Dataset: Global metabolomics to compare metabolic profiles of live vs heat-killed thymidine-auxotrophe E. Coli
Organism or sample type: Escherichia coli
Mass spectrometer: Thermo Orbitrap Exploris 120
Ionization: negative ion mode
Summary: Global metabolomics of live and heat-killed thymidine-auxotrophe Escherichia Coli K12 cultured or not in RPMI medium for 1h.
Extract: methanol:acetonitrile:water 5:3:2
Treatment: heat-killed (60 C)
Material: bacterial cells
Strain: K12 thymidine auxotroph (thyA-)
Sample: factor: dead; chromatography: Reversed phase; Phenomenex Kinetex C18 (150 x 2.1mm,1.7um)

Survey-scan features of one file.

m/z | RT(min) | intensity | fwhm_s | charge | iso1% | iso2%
773.534 | 3.18 | 3.6e5 | 4 | 1 | 49 | -
134.897 | 3.18 | 2.3e5 | 5 | - | - | -
169.389 | 3.18 | 1.1e5 | 3 | - | - | -
87.009 | 3.18 | 1.1e5 | 19 | - | - | -
288.073 | 3.18 | 1.1e5 | 11 | - | - | -
833.505 | 3.18 | 9.0e4 | 2 | - | - | -
277.058 | 3.18 | 7.7e4 | 2 | - | - | -
91.816 | 3.18 | 1.1e5 | 1 | - | - | -
361.278 | 3.18 | 7.6e4 | 1 | - | - | -
683.548 | 3.18 | 2.5e5 | 8 | - | - | -
686.557 | 3.18 | 1.2e5 | 7 | - | - | -
623.215 | 3.18 | 1.2e5 | 6 | - | - | -
565.245 | 3.18 | 1.0e5 | 3 | - | - | -
723.579 | 3.18 | 9.3e4 | 3 | - | - | -
465.308 | 3.18 | 8.7e4 | 3 | - | - | -
680.478 | 3.18 | 7.8e4 | 3 | - | - | -
439.284 | 3.18 | 7.4e4 | 3 | - | - | -
108.902 | 3.19 | 3.7e5 | 31 | - | - | -
344.170 | 3.19 | 2.7e5 | 6 | - | - | -
573.323 | 3.19 | 1.6e5 | 8 | - | - | -
765.656 | 3.19 | 1.3e5 | 22 | - | - | -
138.890 | 3.19 | 1.0e5 | 8 | - | - | -
88.004 | 3.19 | 7.1e4 | 2 | - | - | -
764.653 | 3.19 | 1.7e5 | 16 | - | - | -
725.585 | 3.19 | 1.5e5 | 10 | - | - | -
792.573 | 3.19 | 1.1e5 | 3 | - | - | -
774.483 | 3.19 | 1.1e5 | 2 | - | - | -
82.972 | 3.19 | 8.8e4 | 4 | - | - | -
434.169 | 3.19 | 8.8e4 | 2 | - | - | -
277.058 | 3.19 | 8.6e4 | 2 | - | - | -
687.560 | 3.20 | 1.9e5 | 15 | - | - | -
755.547 | 3.20 | 1.3e5 | 25 | - | - | -
136.026 | 3.20 | 1.3e5 | 5 | - | - | -
110.976 | 3.20 | 1.0e5 | 4 | - | - | -
146.035 | 3.20 | 9.5e4 | 3 | - | - | -
229.067 | 3.20 | 7.8e4 | 2 | - | - | -
443.226 | 3.20 | 7.6e4 | 1 | - | - | -
127.341 | 3.20 | 1.8e5 | 2 | - | - | -
666.319 | 3.20 | 1.2e5 | 6 | - | - | -
91.567 | 3.20 | 7.1e4 | 2 | - | - | -
701.539 | 3.21 | 1.3e5 | 6 | - | - | -
392.317 | 3.21 | 8.3e4 | 6 | - | - | -
96.020 | 3.21 | 7.5e4 | 2 | - | - | -
688.564 | 3.21 | 1.3e5 | 18 | - | - | -
793.400 | 3.21 | 1.1e5 | 2 | - | - | -
161.914 | 3.21 | 9.5e4 | 2 | - | - | -
68.996 | 3.21 | 9.4e4 | 3 | - | - | -
94.981 | 3.21 | 8.3e4 | 5 | - | - | -
93.001 | 3.21 | 7.9e4 | 2 | - | - | -
126.905 | 3.21 | 6.9e4 | 2 | - | - | -
735.519 | 3.22 | 1.4e5 | 2 | - | - | -
178.067 | 3.22 | 8.0e4 | 2 | - | - | -
168.989 | 3.22 | 6.9e4 | 2 | - | - | -
402.142 | 3.22 | 2.0e5 | 3 | - | - | -
91.816 | 3.22 | 1.2e5 | 3 | - | - | -
160.911 | 3.22 | 9.8e4 | 5 | - | - | -
474.388 | 3.22 | 8.0e4 | 5 | - | - | -
281.129 | 3.22 | 7.8e4 | 4 | - | - | -
702.540 | 3.23 | 1.2e5 | 3 | - | - | -
504.212 | 3.23 | 1.1e5 | 3 | - | - | -
746.452 | 3.23 | 8.6e4 | 5 | - | - | -
677.449 | 3.23 | 8.5e4 | 2 | - | - | -
136.899 | 3.23 | 7.3e4 | 4 | - | - | -
656.458 | 3.23 | 4.9e5 | 54 | 1 | 27 | -
691.574 | 3.23 | 4.6e5 | 16 | - | - | -
692.577 | 3.23 | 3.5e5 | 4 | - | - | -
91.317 | 3.23 | 2.9e5 | 3 | - | - | -
444.261 | 3.23 | 2.5e5 | 4 | - | - | -
823.645 | 3.23 | 1.9e5 | 8 | - | - | -
509.394 | 3.23 | 1.5e5 | 2 | - | - | -
121.030 | 3.23 | 1.5e5 | 11 | - | - | -
407.060 | 3.23 | 1.4e5 | 5 | - | - | -
415.211 | 3.23 | 1.3e5 | 16 | - | - | -
797.556 | 3.23 | 1.2e5 | 21 | - | - | -
169.388 | 3.23 | 1.2e5 | 4 | - | - | -
501.230 | 3.23 | 1.1e5 | 11 | - | - | -
631.365 | 3.23 | 1.0e5 | 4 | - | - | -
438.308 | 3.23 | 9.7e4 | 2 | - | - | -
327.180 | 3.23 | 7.4e4 | 1 | - | - | -
703.596 | 3.23 | 2.0e5 | 11 | - | - | -
135.971 | 3.23 | 1.4e5 | 12 | - | - | -
458.260 | 3.23 | 1.3e5 | 9 | - | - | -
345.175 | 3.23 | 1.2e5 | 21 | - | - | -
565.245 | 3.23 | 1.2e5 | 2 | - | - | -
407.266 | 3.23 | 1.1e5 | 3 | - | - | -
468.290 | 3.23 | 1.0e5 | 6 | - | - | -
396.296 | 3.23 | 1.0e5 | 4 | - | - | -
774.483 | 3.23 | 8.5e4 | 3 | - | - | -
680.478 | 3.23 | 6.6e4 | 2 | - | - | -
661.376 | 3.24 | 2.0e5 | 4 | - | - | -
134.897 | 3.24 | 1.6e5 | 2 | - | - | -
329.288 | 3.24 | 1.0e5 | 4 | - | - | -
770.570 | 3.24 | 1.6e5 | 17 | - | - | -
169.389 | 3.24 | 1.3e5 | 4 | - | - | -
351.087 | 3.24 | 1.3e5 | 9 | - | - | -
395.275 | 3.25 | 2.4e5 | 2 | - | - | -
248.582 | 3.25 | 1.5e5 | 3 | - | - | -
767.663 | 3.25 | 1.4e5 | 2 | - | - | -
453.271 | 3.25 | 1.3e5 | 17 | - | - | -
109.016 | 3.25 | 1.2e5 | 3 | - | - | -
348.093 | 3.25 | 7.8e4 | 2 | - | - | -
448.239 | 3.25 | 7.1e4 | 1 | - | - | -
734.436 | 3.25 | 1.4e5 | 14 | - | - | -
464.279 | 3.25 | 1.2e5 | 6 | - | - | -
769.670 | 3.25 | 1.1e5 | 3 | - | - | -
91.816 | 3.25 | 1.1e5 | 2 | - | - | -
393.278 | 3.26 | 6.4e5 | 3 | - | - | -
599.544 | 3.26 | 1.4e5 | 2 | - | - | -
788.553 | 3.26 | 1.4e5 | 3 | - | - | -
478.294 | 3.26 | 1.1e5 | 8 | - | - | -
828.569 | 3.26 | 1.1e5 | 5 | - | - | -
315.254 | 3.26 | 7.7e4 | 2 | - | - | -
269.249 | 3.26 | 4.0e5 | 3 | 1 | 21 | -
402.143 | 3.26 | 1.3e5 | 3 | - | - | -
377.299 | 3.26 | 9.9e4 | 6 | - | - | -
128.035 | 3.27 | 1.0e5 | 2 | - | - | -
719.345 | 3.27 | 8.4e4 | 3 | - | - | -
280.974 | 3.27 | 8.2e4 | 2 | - | - | -
389.326 | 3.27 | 1.3e5 | 4 | - | - | -
277.068 | 3.27 | 1.3e5 | 10 | - | - | -
298.157 | 3.27 | 1.3e5 | 10 | - | - | -
218.941 | 3.27 | 1.2e5 | 8 | - | - | -
509.382 | 3.27 | 4.7e5 | 46 | - | - | -
650.305 | 3.27 | 1.9e5 | 13 | - | - | -
394.281 | 3.27 | 1.7e5 | 3 | - | - | -
174.042 | 3.27 | 1.5e5 | 4 | - | - | -
114.949 | 3.27 | 1.2e5 | 3 | - | - | -
309.174 | 3.27 | 1.2e5 | 10 | - | - | -
351.069 | 3.27 | 1.1e5 | 4 | - | - | -
134.897 | 3.28 | 2.1e5 | 3 | - | - | -
509.394 | 3.28 | 1.6e5 | 4 | - | - | -
686.557 | 3.28 | 1.6e5 | 3 | - | - | -
447.244 | 3.28 | 1.5e5 | 36 | - | - | -
669.298 | 3.28 | 1.3e5 | 3 | - | - | -
91.816 | 3.28 | 1.2e5 | 3 | - | - | -
72.993 | 3.28 | 1.0e5 | 6 | - | - | -
685.554 | 3.28 | 1.6e5 | 18 | - | - | -
723.579 | 3.28 | 1.1e5 | 5 | - | - | -
708.580 | 3.28 | 8.0e4 | 4 | - | - | -
832.579 | 3.28 | 7.7e4 | 2 | - | - | -
365.253 | 3.29 | 5.0e5 | 9 | - | - | -
821.647 | 3.29 | 4.3e5 | 25 | - | - | -
524.381 | 3.29 | 4.2e5 | 35 | - | - | -
753.548 | 3.29 | 3.3e5 | 9 | - | - | -
479.118 | 3.29 | 3.0e5 | 21 | - | - | -
169.389 | 3.29 | 1.3e5 | 3 | - | - | -
694.547 | 3.29 | 1.2e5 | 8 | - | - | -
748.522 | 3.29 | 1.1e5 | 2 | - | - | -
158.912 | 3.29 | 1.1e5 | 2 | - | - | -
623.216 | 3.29 | 1.0e5 | 2 | - | - | -
313.165 | 3.29 | 8.3e4 | 2 | - | - | -
91.317 | 3.29 | 2.7e5 | 4 | - | - | -
402.142 | 3.29 | 2.1e5 | 2 | - | - | -
127.341 | 3.29 | 1.9e5 | 7 | - | - | -
154.869 | 3.29 | 1.7e5 | 2 | - | - | -
162.866 | 3.29 | 1.3e5 | 9 | - | - | -
504.211 | 3.29 | 1.3e5 | 1 | - | - | -
677.599 | 3.29 | 1.2e5 | 2 | - | - | -
343.181 | 3.29 | 9.2e4 | 4 | - | - | -
817.492 | 3.29 | 9.1e4 | 4 | - | - | -
509.323 | 3.29 | 9.0e4 | 3 | - | - | -
74.027 | 3.30 | 2.1e5 | 4 | - | - | -
89.024 | 3.30 | 1.4e5 | 19 | - | - | -
365.288 | 3.30 | 1.4e5 | 2 | - | - | -
465.307 | 3.30 | 1.3e5 | 12 | - | - | -
489.264 | 3.30 | 1.0e5 | 2 | - | - | -
336.966 | 3.30 | 9.4e4 | 3 | - | - | -
413.231 | 3.30 | 9.1e4 | 2 | - | - | -
690.283 | 3.30 | 3.1e5 | 4 | 1 | 29 | -
703.543 | 3.30 | 1.0e5 | 2 | - | - | -
429.245 | 3.31 | 1.3e5 | 3 | - | - | -
135.902 | 3.31 | 1.2e5 | 14 | - | - | -
429.214 | 3.31 | 1.1e5 | 2 | - | - | -
407.266 | 3.31 | 9.9e4 | 2 | - | - | -
709.563 | 3.31 | 2.1e5 | 21 | - | - | -
369.241 | 3.31 | 1.2e5 | 5 | - | - | -
816.496 | 3.31 | 9.8e4 | 8 | - | - | -
728.523 | 3.31 | 9.2e4 | 3 | - | - | -
582.438 | 3.31 | 7.6e4 | 3 | - | - | -
91.567 | 3.31 | 7.5e4 | 2 | - | - | -
523.217 | 3.31 | 7.4e4 | 2 | - | - | -
753.591 | 3.32 | 1.4e5 | 4 | - | - | -
694.270 | 3.32 | 1.2e5 | 4 | - | - | -
377.298 | 3.32 | 9.8e4 | 3 | - | - | -
156.866 | 3.32 | 8.7e4 | 3 | - | - | -
651.515 | 3.32 | 4.5e5 | 14 | - | - | -
422.150 | 3.32 | 1.8e5 | 7 | - | - | -
306.201 | 3.32 | 1.4e5 | 12 | - | - | -
523.341 | 3.32 | 1.1e5 | 5 | - | - | -
591.342 | 3.32 | 1.5e5 | 1 | - | - | -
261.985 | 3.32 | 1.2e5 | 35 | - | - | -
631.365 | 3.32 | 1.2e5 | 2 | - | - | -
565.245 | 3.32 | 1.0e5 | 4 | - | - | -
240.077 | 3.32 | 8.5e4 | 3 | - | - | -
280.051 | 3.32 | 7.7e4 | 4 | - | - | -
509.342 | 3.33 | 2.6e5 | 3 | 1 | 24 | -
819.492 | 3.33 | 1.6e5 | 4 | 1 | 75 | -
704.547 | 3.33 | 1.5e5 | 15 | - | - | -
793.401 | 3.33 | 1.2e5 | 6 | - | - | -
630.371 | 3.33 | 1.0e5 | 5 | - | - | -
